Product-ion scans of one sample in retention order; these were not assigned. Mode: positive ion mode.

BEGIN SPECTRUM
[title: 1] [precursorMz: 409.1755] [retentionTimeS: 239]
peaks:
331.1150(64)
377.0871(100)
391.2164(6)
END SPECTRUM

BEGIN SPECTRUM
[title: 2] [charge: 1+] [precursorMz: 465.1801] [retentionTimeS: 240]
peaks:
331.1469(4)
377.0870(3)
387.1540(62)
409.0954(43)
433.1190(100)
433.7684(2)
END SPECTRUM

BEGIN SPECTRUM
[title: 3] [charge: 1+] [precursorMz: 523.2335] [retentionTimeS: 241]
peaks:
349.3059(2)
393.2075(4)
441.3545(2)
463.1045(12)
465.1173(100)
467.0894(2)
487.2299(3)
505.2321(18)
506.1294(18)
514.7225(8)
517.4400(3)
END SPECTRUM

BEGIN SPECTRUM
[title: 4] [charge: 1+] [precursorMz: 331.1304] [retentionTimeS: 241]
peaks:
83.0524(10)
101.0935(4)
174.9908(66)
181.1032(7)
226.9953(12)
231.0254(42)
271.1754(3)
275.0691(100)
285.2401(2)
295.1851(2)
303.2581(3)
312.2391(3)
313.1498(15)
314.1082(3)
END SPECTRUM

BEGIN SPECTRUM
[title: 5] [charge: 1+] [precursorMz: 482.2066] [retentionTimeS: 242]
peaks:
419.2939(2)
421.1967(2)
422.2651(5)
423.1428(4)
424.4757(5)
425.1440(3)
426.1904(4)
434.4432(2)
439.9482(14)
440.7962(4)
452.4040(2)
463.3158(5)
464.3359(17)
465.1833(100)
END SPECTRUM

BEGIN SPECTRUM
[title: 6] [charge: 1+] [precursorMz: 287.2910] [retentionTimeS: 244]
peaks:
104.0439(10)
128.0629(11)
147.0997(100)
END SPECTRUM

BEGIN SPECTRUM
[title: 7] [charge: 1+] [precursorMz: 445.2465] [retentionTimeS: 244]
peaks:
210.1656(2)
385.1744(2)
387.1037(4)
387.7275(2)
399.3399(2)
410.2611(3)
427.3160(54)
428.2610(100)
429.1839(8)
436.7737(3)
END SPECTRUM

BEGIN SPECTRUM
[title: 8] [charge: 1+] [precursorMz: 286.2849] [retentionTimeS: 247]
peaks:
104.0675(11)
128.0149(15)
146.0667(8)
147.0439(100)
201.0099(11)
268.1780(3)
END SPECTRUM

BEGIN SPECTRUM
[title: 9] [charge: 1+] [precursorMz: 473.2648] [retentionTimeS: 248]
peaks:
372.4194(4)
375.1056(4)
409.3098(10)
413.0929(11)
415.2139(6)
417.0458(5)
425.4957(50)
437.2334(3)
438.2497(5)
441.3953(5)
455.2922(19)
456.4084(10)
467.4092(100)
468.2354(4)
END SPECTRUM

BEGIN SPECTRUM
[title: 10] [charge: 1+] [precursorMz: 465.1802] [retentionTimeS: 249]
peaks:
331.1533(4)
377.1390(2)
387.2118(65)
408.4401(2)
409.1264(37)
433.1785(100)
END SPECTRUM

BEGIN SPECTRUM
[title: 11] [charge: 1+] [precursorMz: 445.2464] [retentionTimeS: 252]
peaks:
169.1013(9)
269.1826(13)
385.1797(20)
386.9876(15)
389.1920(11)
400.1596(14)
401.1294(12)
408.2440(8)
427.2861(44)
428.3467(37)
429.1369(58)
436.7836(14)
443.1222(14)
445.2480(100)
END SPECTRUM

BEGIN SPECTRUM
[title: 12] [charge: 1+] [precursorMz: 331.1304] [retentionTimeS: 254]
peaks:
83.1010(11)
101.0663(5)
175.0258(72)
181.1003(8)
227.0345(9)
231.0643(41)
275.0427(100)
301.0882(2)
303.3323(3)
313.1774(11)
END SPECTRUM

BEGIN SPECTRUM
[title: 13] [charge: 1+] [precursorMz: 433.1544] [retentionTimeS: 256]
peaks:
321.0160(17)
347.0998(4)
377.0862(100)
377.7076(3)
387.2320(3)
388.2402(4)
END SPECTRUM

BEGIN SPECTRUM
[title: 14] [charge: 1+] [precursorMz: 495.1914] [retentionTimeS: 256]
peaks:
313.1180(2)
369.1981(14)
385.1918(3)
439.1341(100)
439.8172(3)
463.1774(2)
END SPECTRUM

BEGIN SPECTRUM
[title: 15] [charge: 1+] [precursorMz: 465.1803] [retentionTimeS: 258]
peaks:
331.0975(4)
377.0685(3)
387.1594(65)
409.0806(48)
433.1070(100)
433.7766(2)
END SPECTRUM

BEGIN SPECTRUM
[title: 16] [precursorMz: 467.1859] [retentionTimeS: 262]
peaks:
332.1057(4)
378.0704(2)
387.1880(8)
388.1946(65)
389.1557(32)
409.0973(6)
410.0967(24)
411.0799(11)
433.1775(10)
434.1518(100)
435.1160(53)
END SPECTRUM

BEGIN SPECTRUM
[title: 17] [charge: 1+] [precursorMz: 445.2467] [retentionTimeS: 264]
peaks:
185.1917(14)
282.2789(16)
347.3494(20)
361.3896(22)
385.2983(22)
387.3629(37)
389.2686(15)
406.3803(30)
409.1588(53)
410.1837(16)
427.4837(62)
428.2808(64)
429.1751(100)
435.7080(32)
END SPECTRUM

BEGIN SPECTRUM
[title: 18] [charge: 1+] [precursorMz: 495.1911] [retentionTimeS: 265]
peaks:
369.1369(13)
439.0859(100)
END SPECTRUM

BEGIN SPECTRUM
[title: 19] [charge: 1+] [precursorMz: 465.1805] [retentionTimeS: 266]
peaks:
331.2587(4)
377.0957(3)
387.2064(62)
409.1661(21)
433.1779(100)
END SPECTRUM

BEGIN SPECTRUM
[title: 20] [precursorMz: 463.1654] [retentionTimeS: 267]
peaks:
275.0085(11)
351.0397(21)
407.1025(100)
463.1654(24)
END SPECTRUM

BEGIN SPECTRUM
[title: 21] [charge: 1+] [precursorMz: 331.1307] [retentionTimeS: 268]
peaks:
83.0746(11)
101.1067(3)
175.0323(72)
181.0286(7)
227.0714(9)
231.0506(40)
275.0491(100)
301.0266(2)
303.3493(6)
313.1910(4)
END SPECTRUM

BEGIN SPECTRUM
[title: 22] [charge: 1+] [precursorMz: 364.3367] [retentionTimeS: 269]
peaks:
133.0842(4)
134.0905(6)
163.1171(19)
164.1232(65)
191.1121(5)
192.0961(7)
192.1182(8)
205.1055(49)
206.1116(100)
207.1176(24)
224.1447(60)
303.3095(22)
304.3159(68)
346.3281(4)
END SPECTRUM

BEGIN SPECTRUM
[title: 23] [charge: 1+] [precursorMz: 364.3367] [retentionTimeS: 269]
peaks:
205.1756(6)
206.1547(10)
224.1798(97)
225.1592(5)
303.3706(12)
304.3398(24)
331.3798(50)
332.3259(100)
344.3430(4)
345.3612(19)
346.3589(19)
END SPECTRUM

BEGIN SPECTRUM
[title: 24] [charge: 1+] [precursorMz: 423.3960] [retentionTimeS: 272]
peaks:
265.2653(9)
295.2999(8)
335.1456(22)
351.3488(10)
363.2951(23)
365.2505(28)
367.2500(30)
377.2198(16)
387.2936(14)
391.0392(13)
395.2423(8)
405.2562(100)
406.2873(15)
415.0954(9)
END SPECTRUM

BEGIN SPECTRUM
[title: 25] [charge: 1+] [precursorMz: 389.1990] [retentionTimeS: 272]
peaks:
175.0155(8)
176.0191(5)
177.0197(3)
231.0764(3)
232.0820(4)
233.0834(2)
277.0736(5)
331.1321(2)
332.1346(30)
333.1365(100)
389.1989(18)
END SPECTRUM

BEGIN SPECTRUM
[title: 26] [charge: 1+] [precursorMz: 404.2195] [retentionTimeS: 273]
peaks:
312.2407(6)
318.2274(6)
330.2086(8)
336.9803(6)
341.1823(11)
346.1636(7)
348.3558(9)
349.1321(23)
359.4388(12)
362.3071(6)
369.2696(20)
372.3890(8)
386.2779(32)
387.1967(100)
END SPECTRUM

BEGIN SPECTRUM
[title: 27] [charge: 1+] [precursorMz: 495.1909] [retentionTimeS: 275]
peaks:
313.1732(2)
369.2335(14)
439.1705(100)
440.0919(6)
495.1978(25)
END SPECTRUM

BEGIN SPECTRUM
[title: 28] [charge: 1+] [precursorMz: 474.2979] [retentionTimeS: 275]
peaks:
387.1487(100)
397.2499(4)
402.3359(9)
403.3343(4)
415.2585(5)
417.1419(5)
426.0168(10)
439.1372(19)
442.3937(5)
455.4213(10)
456.2552(23)
457.2519(47)
467.7446(18)
468.3880(11)
END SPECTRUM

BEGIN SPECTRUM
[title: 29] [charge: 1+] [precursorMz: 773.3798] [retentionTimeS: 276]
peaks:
105.0239(3)
275.0623(5)
317.3168(3)
330.6994(4)
331.1307(100)
344.0116(4)
366.6792(3)
371.3488(3)
387.1373(8)
387.1937(32)
400.8681(3)
430.9067(3)
743.3066(22)
END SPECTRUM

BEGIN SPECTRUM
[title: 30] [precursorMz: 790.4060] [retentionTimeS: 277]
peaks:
403.2950(12)
465.0909(13)
500.8190(11)
541.5848(9)
550.9268(11)
597.3519(16)
605.3907(73)
713.4512(11)
727.6828(20)
730.2562(11)
743.8732(11)
758.6262(13)
772.5878(27)
773.5869(100)
END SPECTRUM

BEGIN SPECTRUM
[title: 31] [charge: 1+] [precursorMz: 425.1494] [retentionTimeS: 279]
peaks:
323.2983(8)
325.1363(59)
337.2725(14)
343.1379(10)
365.1521(47)
367.1479(13)
379.2470(13)
383.2075(15)
389.3512(14)
393.2228(12)
395.1932(46)
407.2529(100)
408.2586(18)
413.1682(10)
END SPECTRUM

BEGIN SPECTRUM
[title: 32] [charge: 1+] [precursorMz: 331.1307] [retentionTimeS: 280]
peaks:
83.0506(10)
101.0448(4)
175.0482(70)
181.0606(9)
227.0505(11)
231.0216(43)
275.0700(100)
313.2236(4)
END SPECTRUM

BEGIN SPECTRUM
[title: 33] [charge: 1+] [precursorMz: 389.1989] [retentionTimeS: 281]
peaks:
175.0157(10)
176.0192(6)
177.0201(6)
231.0789(4)
232.0812(4)
233.0833(5)
276.0717(5)
277.0735(9)
331.1281(2)
332.1344(28)
333.1364(100)
389.1986(8)
END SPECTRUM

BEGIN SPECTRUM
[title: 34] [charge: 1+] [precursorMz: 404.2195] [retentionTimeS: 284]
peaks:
137.1442(6)
303.2881(9)
311.7308(94)
312.3780(17)
330.2153(8)
341.1762(11)
344.2139(7)
347.0976(7)
348.2092(14)
368.2768(8)
369.2005(29)
385.3336(7)
386.3410(62)
387.1576(100)
END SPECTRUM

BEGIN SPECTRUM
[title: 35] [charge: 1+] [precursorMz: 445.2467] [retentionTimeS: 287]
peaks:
195.0996(19)
225.1601(14)
237.2525(12)
313.1286(13)
357.2259(12)
373.1955(17)
379.1224(15)
385.2903(50)
387.2740(29)
389.2152(100)
413.3969(20)
427.1656(64)
428.3355(65)
429.1627(57)
END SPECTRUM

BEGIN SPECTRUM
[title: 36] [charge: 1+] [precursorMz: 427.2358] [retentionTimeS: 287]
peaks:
123.1061(18)
181.0402(13)
185.1832(50)
269.0461(45)
295.0684(17)
297.1668(37)
315.2394(74)
334.3061(36)
339.0294(17)
367.1665(35)
369.2473(19)
381.3545(18)
409.2056(100)
410.1856(65)
END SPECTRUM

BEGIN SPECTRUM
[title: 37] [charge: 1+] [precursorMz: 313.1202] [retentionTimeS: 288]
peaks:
83.0725(60)
138.1286(6)
175.0409(26)
225.1829(2)
226.9928(7)
231.1378(4)
239.0854(2)
253.1555(2)
257.0704(100)
267.1628(3)
283.1535(4)
294.2103(3)
295.1943(12)
END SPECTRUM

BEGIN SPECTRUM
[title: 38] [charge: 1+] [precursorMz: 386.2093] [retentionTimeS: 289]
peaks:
180.1210(2)
197.0802(3)
228.2068(3)
253.0864(3)
314.2454(9)
323.2276(3)
326.1137(4)
331.2148(6)
350.3012(7)
351.2054(11)
354.3185(5)
368.1783(18)
369.1965(100)
369.9316(3)
END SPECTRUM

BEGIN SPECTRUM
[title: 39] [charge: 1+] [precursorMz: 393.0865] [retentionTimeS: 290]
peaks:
337.0272(100)
337.6736(3)
375.2893(3)
END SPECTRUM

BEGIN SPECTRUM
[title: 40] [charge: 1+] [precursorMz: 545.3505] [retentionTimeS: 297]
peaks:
371.1988(10)
478.4166(63)
482.4645(10)
485.1385(61)
487.3563(24)
488.0978(100)
489.0784(52)
495.1716(17)
509.2921(10)
513.3607(8)
526.2075(8)
527.2884(35)
528.2541(16)
536.7009(8)
END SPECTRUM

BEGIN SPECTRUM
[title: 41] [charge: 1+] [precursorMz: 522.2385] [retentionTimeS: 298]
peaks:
422.2163(14)
422.8901(5)
429.4432(7)
449.1027(100)
462.2711(5)
463.2752(6)
464.3864(5)
466.2572(12)
481.2260(3)
487.2261(4)
503.5390(5)
504.5536(25)
505.3260(34)
516.1365(8)
END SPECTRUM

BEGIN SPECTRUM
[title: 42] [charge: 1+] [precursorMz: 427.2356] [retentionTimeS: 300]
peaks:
185.2084(12)
203.1032(5)
269.2398(11)
315.2495(33)
325.7493(5)
334.0721(100)
334.7216(21)
339.1927(5)
367.1653(10)
369.2776(7)
381.3061(5)
391.2553(6)
409.2245(24)
410.2889(13)
END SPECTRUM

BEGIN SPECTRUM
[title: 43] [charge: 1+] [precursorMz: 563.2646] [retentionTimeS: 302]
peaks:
433.0531(4)
477.2311(4)
503.2790(7)
505.0230(7)
505.9761(4)
507.2192(100)
519.1703(3)
527.1493(4)
545.1874(9)
546.2638(4)
END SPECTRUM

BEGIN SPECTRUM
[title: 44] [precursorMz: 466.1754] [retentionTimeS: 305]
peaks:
104.0933(15)
184.0658(26)
448.2714(92)
449.1146(100)
END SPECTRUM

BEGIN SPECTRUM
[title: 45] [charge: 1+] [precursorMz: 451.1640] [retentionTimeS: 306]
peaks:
331.1324(4)
387.1913(47)
393.1602(7)
394.1969(35)
395.1007(100)
433.1650(42)
END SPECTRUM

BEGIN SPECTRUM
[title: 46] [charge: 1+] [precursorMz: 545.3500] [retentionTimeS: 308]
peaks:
322.2624(18)
444.7778(14)
478.2325(100)
479.1982(30)
485.2343(36)
487.1639(15)
488.0868(41)
489.1686(70)
509.2156(30)
527.0691(50)
528.3080(34)
536.2899(91)
536.9474(65)
539.7506(17)
END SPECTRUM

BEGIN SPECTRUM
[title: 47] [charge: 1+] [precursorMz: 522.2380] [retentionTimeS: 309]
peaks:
375.3471(5)
422.1349(58)
422.9630(6)
449.1293(100)
449.7519(5)
461.8049(3)
462.6982(3)
464.4283(6)
466.2494(13)
487.4061(6)
504.3507(19)
505.2211(48)
513.7690(10)
514.5325(5)
END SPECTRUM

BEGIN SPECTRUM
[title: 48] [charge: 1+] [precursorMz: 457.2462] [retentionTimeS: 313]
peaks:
98.0962(5)
156.1384(100)
157.1418(12)
180.1058(3)
325.1619(6)
438.3873(3)
457.2463(16)
END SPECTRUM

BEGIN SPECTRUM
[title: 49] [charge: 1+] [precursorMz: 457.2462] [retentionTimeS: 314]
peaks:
156.1058(100)
157.1893(22)
251.1220(15)
325.2385(16)
369.2021(12)
383.2603(26)
390.1735(81)
396.6700(13)
397.3199(26)
399.2653(19)
400.1899(15)
413.0199(19)
439.3288(66)
440.3042(28)
END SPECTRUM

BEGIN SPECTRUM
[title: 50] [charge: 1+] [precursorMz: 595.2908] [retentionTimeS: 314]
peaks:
133.0855(4)
195.0420(3)
213.0553(7)
320.8702(2)
369.1748(2)
409.1074(10)
425.1135(30)
481.1755(100)
501.1325(2)
539.2298(9)
END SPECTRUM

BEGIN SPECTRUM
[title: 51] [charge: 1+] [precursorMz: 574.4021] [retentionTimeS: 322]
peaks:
299.9037(10)
322.3134(5)
474.0748(6)
481.4923(5)
497.4308(7)
507.5776(24)
514.1974(5)
516.3034(5)
538.3592(5)
539.3209(15)
556.4838(24)
557.3994(35)
565.4691(100)
566.4579(6)
END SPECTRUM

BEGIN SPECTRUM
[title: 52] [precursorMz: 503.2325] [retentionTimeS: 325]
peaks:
217.0799(12)
353.1662(10)
447.1296(100)
447.7831(3)
END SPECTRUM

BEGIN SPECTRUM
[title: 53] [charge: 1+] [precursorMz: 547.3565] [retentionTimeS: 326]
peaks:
387.2504(7)
415.3142(6)
417.2327(11)
449.1682(9)
487.2643(78)
488.4016(12)
489.3070(20)
503.1743(8)
512.3790(6)
529.2609(100)
530.3660(100)
532.4133(9)
538.6179(6)
541.1400(18)
END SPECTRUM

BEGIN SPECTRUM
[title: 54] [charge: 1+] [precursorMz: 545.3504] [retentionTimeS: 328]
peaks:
209.0663(22)
273.2746(35)
387.2654(32)
426.5199(33)
444.9445(67)
445.8016(23)
455.3745(30)
459.1869(100)
485.1063(28)
486.8270(38)
506.3083(33)
510.3300(23)
527.2661(36)
536.0720(27)
END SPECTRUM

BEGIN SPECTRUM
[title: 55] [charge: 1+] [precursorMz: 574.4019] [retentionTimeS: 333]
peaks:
437.1690(17)
472.9892(17)
480.7539(39)
481.5560(100)
488.4512(24)
497.3700(31)
514.2955(25)
516.3630(21)
538.5222(18)
539.4070(41)
555.4264(17)
556.4362(86)
557.4419(89)
565.5685(16)
END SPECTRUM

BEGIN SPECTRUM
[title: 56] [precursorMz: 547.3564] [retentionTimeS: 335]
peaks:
267.2102(5)
446.9412(11)
447.8410(5)
459.2888(7)
485.5622(5)
487.2736(54)
488.2735(22)
489.3414(9)
509.3000(5)
515.2059(7)
529.3075(100)
530.3373(77)
538.2408(42)
538.9655(15)
END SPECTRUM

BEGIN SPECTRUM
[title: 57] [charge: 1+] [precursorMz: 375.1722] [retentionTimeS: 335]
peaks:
263.0475(60)
319.1102(100)
375.1734(50)
END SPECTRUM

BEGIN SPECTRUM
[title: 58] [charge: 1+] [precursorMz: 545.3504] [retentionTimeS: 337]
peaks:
221.0952(8)
227.0213(8)
275.2022(15)
278.9179(8)
304.2953(9)
345.2652(11)
417.3325(10)
444.2272(37)
445.0846(100)
487.4570(9)
501.5065(12)
524.9000(10)
527.3738(29)
528.4100(10)
END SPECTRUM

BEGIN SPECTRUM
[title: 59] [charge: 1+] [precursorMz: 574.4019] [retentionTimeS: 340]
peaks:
367.8777(9)
381.3099(17)
412.0578(8)
416.1154(9)
497.4727(8)
514.1726(8)
520.4285(25)
524.6844(56)
525.4174(8)
539.3670(14)
548.3027(11)
555.7944(16)
556.4117(100)
557.4373(62)
END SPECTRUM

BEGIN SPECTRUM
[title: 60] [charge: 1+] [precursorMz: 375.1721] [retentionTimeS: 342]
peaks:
263.0473(47)
319.1100(100)
375.1730(59)
END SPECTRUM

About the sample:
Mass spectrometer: LTQ Velos ETD
Sample: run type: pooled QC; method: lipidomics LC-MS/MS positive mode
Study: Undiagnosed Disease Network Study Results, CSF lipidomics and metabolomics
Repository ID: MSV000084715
